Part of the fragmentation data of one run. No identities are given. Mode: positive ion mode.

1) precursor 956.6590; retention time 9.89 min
89.0624: 5
133.0881: 17
177.1147: 9
307.2677: 100
308.2713: 22
351.2940: 4

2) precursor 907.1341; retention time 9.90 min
89.0620: 14
133.0881: 42
177.1149: 20
195.1254: 6
221.1411: 5
239.1520: 8
283.1788: 9
307.2675: 100
308.2712: 20
327.2059: 7
351.2944: 5

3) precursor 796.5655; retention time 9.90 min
89.0620: 11
133.0880: 29
177.1150: 12
184.0763: 22
195.1251: 5
239.1516: 4
245.2308: 5
263.2405: 7
307.2678: 100
308.2714: 21
309.2808: 7

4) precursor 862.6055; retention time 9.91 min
89.0622: 12
124.0833: 4
133.0882: 32
155.1021: 4
177.1150: 16
221.1416: 5
307.2678: 100
308.2711: 22
309.2776: 4

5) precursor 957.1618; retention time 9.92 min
89.0622: 6
133.0882: 17
177.1149: 8
307.2678: 100
308.2712: 21
351.2949: 4

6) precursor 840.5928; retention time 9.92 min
89.0620: 9
124.0829: 4
133.0881: 27
155.1018: 5
177.1148: 14
221.1417: 4
307.2677: 100
308.2710: 22
339.3310: 4

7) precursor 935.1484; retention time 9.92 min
89.0620: 5
133.0882: 15
177.1147: 7
307.2677: 100
308.2709: 21

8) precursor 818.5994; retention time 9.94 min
89.0644: 10
124.0862: 4
133.0915: 28
155.1056: 5
177.1194: 13
307.2755: 100
308.2787: 22

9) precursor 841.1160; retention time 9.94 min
89.0643: 12
133.0914: 35
177.1192: 16
195.1305: 6
221.1473: 4
239.1584: 6
283.1859: 6
307.2753: 100
308.2786: 21
309.2860: 4

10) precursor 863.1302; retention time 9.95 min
89.0643: 12
133.0913: 34
177.1190: 16
195.1304: 7
221.1480: 4
239.1585: 7
283.1860: 4
307.2754: 100
308.2790: 21

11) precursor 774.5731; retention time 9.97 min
89.0646: 9
133.0918: 25
155.1060: 4
177.1196: 11
307.2761: 100
308.2795: 23

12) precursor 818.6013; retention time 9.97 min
89.0645: 12
133.0917: 32
177.1198: 15
195.1312: 9
239.1592: 6
283.1866: 4
307.2760: 100
308.2795: 22
309.2845: 4

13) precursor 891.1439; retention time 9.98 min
89.0645: 5
133.0917: 16
177.1199: 7
307.2761: 100
308.2797: 22

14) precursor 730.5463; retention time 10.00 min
89.0645: 8
133.0919: 23
177.1197: 11
307.2763: 100
308.2796: 24
309.2861: 4

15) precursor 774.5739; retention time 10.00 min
89.0645: 11
133.0918: 32
177.1199: 13
195.1313: 8
239.1589: 5
307.2762: 100
308.2794: 22
309.2858: 4

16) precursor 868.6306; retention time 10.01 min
89.0645: 6
133.0919: 16
177.1197: 7
307.2762: 100
308.2793: 22
309.2857: 4

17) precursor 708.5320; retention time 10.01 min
89.0645: 8
133.0919: 22
177.1200: 11
245.2369: 4
307.2763: 100
308.2795: 23
309.2860: 5

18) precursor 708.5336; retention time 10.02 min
89.0648: 9
133.0921: 22
177.1202: 10
245.2368: 4
307.2770: 100
308.2804: 23
309.2872: 4

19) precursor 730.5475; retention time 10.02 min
89.0648: 9
133.0921: 24
177.1201: 11
307.2769: 100
308.2805: 22
309.2865: 4

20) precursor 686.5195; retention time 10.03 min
89.0646: 8
133.0922: 23
177.1203: 11
245.2373: 5
263.2484: 5
307.2768: 100
308.2802: 25
309.2874: 4

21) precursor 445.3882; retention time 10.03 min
149.0658: 4
165.0986: 63
166.1034: 8
179.0779: 100
179.1155: 5
180.0821: 11
426.3694: 4

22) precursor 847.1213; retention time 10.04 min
89.0647: 6
133.0922: 15
177.1204: 7
263.2484: 4
307.2768: 100
308.2800: 21
309.2883: 5

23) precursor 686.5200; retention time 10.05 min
89.0649: 11
95.0909: 4
133.0925: 24
177.1205: 9
245.2378: 5
263.2489: 5
307.2773: 100
308.2808: 23
309.2875: 4

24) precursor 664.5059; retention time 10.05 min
89.0649: 8
109.1067: 4
133.0922: 24
177.1204: 10
245.2374: 6
263.2488: 6
307.2772: 100
308.2808: 24
309.2875: 4

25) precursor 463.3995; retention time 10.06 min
164.0908: 23
165.0985: 100
166.1021: 13
205.1312: 8
430.4001: 60
431.4041: 21

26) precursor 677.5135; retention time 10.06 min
109.1073: 4
133.0925: 10
177.1195: 5
245.2377: 7
263.2500: 9
307.2769: 100
308.2807: 25
309.2885: 5
569.3395: 4
613.3683: 6

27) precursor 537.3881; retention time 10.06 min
81.0758: 6
95.0896: 14
109.1085: 6
114.0971: 7
123.1251: 5
133.0942: 13
135.1215: 5
137.1395: 8
165.0979: 100
166.1009: 39
167.1071: 14
189.1110: 5
245.2323: 6
307.2772: 80
308.2798: 13
339.3391: 6
340.3445: 12

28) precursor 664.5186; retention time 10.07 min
89.0667: 10
95.0925: 5
109.1091: 5
133.0950: 24
177.1236: 9
245.2422: 6
263.2541: 5
307.2831: 100
308.2865: 23
309.2937: 4

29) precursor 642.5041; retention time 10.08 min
89.0666: 11
95.0928: 5
109.1088: 5
133.0949: 25
177.1240: 11
245.2428: 8
263.2543: 7
307.2831: 100
308.2866: 24
309.2937: 4

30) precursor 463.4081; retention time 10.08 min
164.0932: 19
165.1017: 100
166.1038: 10
179.0820: 7
202.1366: 8
205.1349: 9
417.3996: 4
430.4088: 47
431.4114: 19

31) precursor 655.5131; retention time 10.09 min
81.0766: 4
89.0661: 6
95.0930: 7
109.1106: 7
123.1263: 5
133.0960: 13
144.0860: 4
166.1016: 5
177.1233: 6
245.2428: 11
263.2546: 12
307.2830: 100
308.2876: 26
525.3213: 4
569.3496: 8
613.3793: 5

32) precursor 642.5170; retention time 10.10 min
89.0683: 13
95.0947: 6
109.1110: 5
123.1276: 4
133.0976: 25
177.1269: 9
245.2474: 7
263.2592: 7
307.2893: 100
308.2924: 24
309.2994: 4

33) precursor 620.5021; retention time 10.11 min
89.0682: 11
95.0946: 7
109.1111: 6
133.0974: 27
177.1272: 12
245.2475: 9
263.2594: 9
307.2891: 100
308.2928: 23
309.2998: 5

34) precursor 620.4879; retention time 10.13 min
81.0763: 5
89.0663: 13
95.0926: 6
109.1084: 6
133.0946: 25
177.1234: 9
245.2419: 8
263.2531: 7
307.2822: 100
308.2852: 23
309.2928: 5

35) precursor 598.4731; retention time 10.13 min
81.0761: 4
89.0663: 12
95.0923: 7
109.1082: 7
133.0944: 29
147.1255: 4
161.1422: 4
177.1237: 11
245.2412: 10
263.2534: 12
307.2821: 100
308.2854: 23
309.2939: 4

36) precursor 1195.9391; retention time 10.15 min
89.0664: 5
133.0946: 17
177.1234: 10
289.2706: 4
307.2824: 100
308.2857: 20
333.2993: 4
351.3115: 6
897.6700: 9
898.6743: 5

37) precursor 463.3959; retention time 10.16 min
164.0894: 21
165.0972: 100
166.1007: 11
205.1301: 8
430.3961: 49
431.4001: 17

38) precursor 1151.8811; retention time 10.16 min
89.0640: 5
133.0910: 15
177.1188: 8
307.2745: 100
308.2779: 20
333.2906: 4
351.3022: 6
853.6198: 10
854.6224: 5

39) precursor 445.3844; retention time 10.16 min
81.0742: 10
83.0902: 9
95.0904: 13
107.0902: 14
109.1051: 13
111.0858: 12
123.1221: 11
135.1223: 14
137.0653: 21
139.0804: 100
140.0851: 12
149.1376: 18
151.0812: 21
163.1517: 11
165.0595: 23
165.0966: 39
177.0968: 9
179.0785: 14
179.1122: 10
307.3111: 19
417.3883: 19
445.3827: 10

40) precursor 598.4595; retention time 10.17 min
89.0638: 13
95.0888: 5
109.1063: 5
133.0911: 31
151.1024: 5
177.1186: 9
195.1293: 7
239.1579: 4
245.2338: 8
263.2468: 12
307.2744: 100
308.2777: 19

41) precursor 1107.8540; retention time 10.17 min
133.0910: 13
177.1188: 7
307.2745: 100
308.2779: 20
351.3021: 5
809.5923: 11
810.5953: 5

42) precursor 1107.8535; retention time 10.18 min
89.0640: 4
133.0912: 14
177.1189: 8
307.2747: 100
308.2782: 20
351.3026: 5
809.5927: 9
810.5961: 4

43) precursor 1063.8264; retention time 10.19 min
133.0912: 12
177.1188: 6
307.2747: 100
308.2782: 20
351.3028: 5
765.5640: 11
766.5681: 5

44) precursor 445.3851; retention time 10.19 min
107.0907: 8
135.0862: 43
137.0651: 13
139.0804: 20
149.1019: 7
151.0819: 13
153.0955: 4
163.0811: 33
163.1194: 5
165.0972: 100
166.0996: 9
177.0978: 6
179.0775: 14
180.0836: 6
181.0920: 23
191.1129: 5
205.1291: 12
207.1478: 4
417.3897: 10
418.3932: 4
429.3889: 22
430.3942: 5

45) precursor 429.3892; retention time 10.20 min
137.1017: 5
149.1015: 5
165.0973: 100
166.1007: 11
177.0985: 6
191.1137: 6
205.1299: 26
429.3887: 6

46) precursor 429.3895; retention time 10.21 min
137.1013: 5
149.1015: 6
165.0976: 100
166.1008: 12
177.0975: 6
191.1138: 7
205.1301: 24
206.1337: 4
429.3884: 4

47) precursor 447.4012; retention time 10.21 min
107.0902: 10
135.0857: 46
136.0884: 4
137.1019: 4
139.0805: 13
149.1023: 7
153.0967: 5
163.0817: 42
163.1180: 4
164.0851: 7
165.0975: 100
166.1010: 13
177.0980: 7
179.0779: 4
181.0932: 22
191.1143: 5
205.1298: 10
219.1462: 4
429.3891: 22
430.3920: 7
447.4008: 8

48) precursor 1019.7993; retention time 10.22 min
133.0912: 10
177.1191: 6
307.2751: 100
308.2785: 20
721.5372: 9
722.5407: 4

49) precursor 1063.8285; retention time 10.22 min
133.0913: 12
177.1189: 6
307.2750: 100
308.2782: 20
309.2866: 4
765.5659: 5

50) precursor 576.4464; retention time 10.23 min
89.0649: 14
100.0800: 15
123.1230: 6
127.1047: 23
128.1057: 9
132.1071: 7
133.0909: 29
165.0993: 12
175.0839: 6
177.1181: 9
191.1160: 8
195.1324: 6
201.0998: 6
245.2372: 7
263.2472: 11
307.2750: 100
308.2791: 20
442.3957: 7
556.4878: 21
557.4883: 9
573.4948: 35
574.4952: 10

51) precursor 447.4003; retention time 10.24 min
107.0898: 10
109.0691: 6
135.0857: 42
137.0647: 34
139.0806: 22
149.1022: 10
151.0806: 14
163.0819: 39
165.0976: 100
166.1011: 10
177.0981: 18
179.0771: 13
179.1119: 6
181.0933: 17
191.1146: 6
205.1309: 12
385.3619: 7
399.3759: 7
403.3735: 7
417.3874: 18
429.3885: 17
447.4015: 6

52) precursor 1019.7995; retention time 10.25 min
133.0914: 11
177.1187: 6
307.2749: 100
308.2787: 21
309.2889: 9

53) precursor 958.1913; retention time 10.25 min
89.0642: 5
133.0916: 15
177.1193: 8
307.2748: 51
308.2785: 10
309.2906: 70
310.2941: 14
953.7255: 8
954.7299: 100
955.7333: 36

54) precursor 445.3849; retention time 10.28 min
107.0899: 10
135.0858: 46
137.0653: 11
137.1020: 4
139.0808: 15
149.1028: 8
151.0821: 7
153.0972: 6
163.0817: 47
163.1186: 5
165.0973: 100
166.1010: 10
177.0977: 8
179.0771: 10
181.0930: 24
191.1143: 6
205.1301: 9
417.3883: 7
429.3882: 28
430.3922: 6

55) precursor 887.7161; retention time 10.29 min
133.0914: 7
307.2752: 100
308.2783: 21
309.2896: 13
589.4535: 4

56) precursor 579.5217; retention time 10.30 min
83.0903: 18
95.0900: 16
97.1055: 31
109.1061: 22
111.1218: 24
123.1220: 18
133.1064: 24
135.1224: 17
147.1225: 33
149.1382: 24
151.1178: 21
161.1390: 28
163.1545: 18
165.1338: 26
175.1552: 28
179.1503: 24
189.1708: 17
193.1661: 16
245.2357: 84
246.2395: 20
263.2470: 100
264.2505: 18

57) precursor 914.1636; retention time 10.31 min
89.0641: 8
133.0912: 25
177.1189: 12
307.2749: 74
308.2790: 17
309.2904: 100
310.2941: 20
910.7024: 16
911.7051: 5

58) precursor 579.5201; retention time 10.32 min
83.0900: 32
95.0900: 33
97.1060: 41
109.1061: 33
111.1217: 34
121.1065: 20
123.1218: 25
133.1068: 30
135.1223: 22
147.1226: 41
149.1387: 32
151.1176: 24
161.1385: 34
163.1551: 23
165.1347: 25
175.1552: 29
179.1506: 26
189.1712: 20
245.2358: 96
246.2378: 20
263.2472: 100
264.2512: 24

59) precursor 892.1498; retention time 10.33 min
89.0639: 8
133.0912: 24
177.1197: 12
263.2468: 4
307.2748: 100
308.2786: 40
309.2903: 89
310.2938: 18

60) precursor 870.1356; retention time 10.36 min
89.0643: 8
133.0910: 24
177.1186: 12
307.2751: 73
308.2784: 17
309.2907: 100
310.2940: 22

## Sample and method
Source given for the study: food metagenome
MS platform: maXis
Study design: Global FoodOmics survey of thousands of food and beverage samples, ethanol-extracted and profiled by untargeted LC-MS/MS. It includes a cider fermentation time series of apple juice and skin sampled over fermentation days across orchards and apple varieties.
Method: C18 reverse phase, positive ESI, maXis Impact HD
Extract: ethanol-water
Data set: GFOP - Food - Plate1-26;28
Tags: Food, Global FoodOmics, GFOP, Beverage
Repository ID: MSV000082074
